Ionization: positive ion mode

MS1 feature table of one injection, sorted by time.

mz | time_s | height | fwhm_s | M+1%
417.235 | 177 | 1.8e1 | 4 | -
300.185 | 177 | 1.5e1 | 3 | -
128.954 | 178 | 3.3e1 | 6 | -
235.064 | 179 | 2.2e1 | 3 | -
113.965 | 179 | 5.5e1 | 64 | -
115.966 | 184 | 1.2e1 | 9 | -
232.178 | 185 | 2.8e1 | 4 | -
155.001 | 185 | 1.4e1 | 6 | -
116.071 | 187 | 1.8e1 | 6 | -
379.141 | 187 | 2.9e1 | 3 | -
374.227 | 188 | 1.2e1 | 3 | -
288.190 | 190 | 2.0e1 | 6 | -
700.148 | 191 | 3.0e1 | 5 | -
263.146 | 192 | 4.9e1 | 4 | -
159.094 | 192 | 2.6e1 | 3 | -
209.096 | 192 | 2.1e1 | 3 | -
192.065 | 192 | 1.8e1 | 6 | -
353.083 | 193 | 6.2e1 | 4 | -
411.085 | 193 | 3.1e1 | 3 | -
186.957 | 193 | 2.4e1 | 5 | -
483.040 | 194 | 4.6e1 | 3 | -
787.177 | 194 | 5.3e1 | 3 | 42
139.027 | 196 | 1.3e1 | 3 | -
114.973 | 198 | 1.3e1 | 6 | -
170.053 | 199 | 1.9e1 | 3 | -
419.119 | 199 | 4.7e1 | 3 | -
266.155 | 200 | 2.1e1 | 3 | -
625.130 | 201 | 2.4e1 | 3 | -
916.236 | 202 | 2.2e1 | 3 | -
581.157 | 202 | 1.3e1 | 4 | -
113.965 | 203 | 5.6e1 | 27 | -
111.022 | 203 | 2.7e1 | 7 | -
417.226 | 203 | 1.5e1 | 7 | -
599.168 | 204 | 4.1e1 | 4 | -
552.257 | 204 | 4.1e1 | 2 | -
433.232 | 204 | 1.3e1 | 5 | -
568.110 | 204 | 3.6e1 | 3 | 31
112.014 | 205 | 1.4e1 | 2 | -
128.952 | 205 | 4.9e1 | 30 | -
186.959 | 206 | 3.0e1 | 9 | -
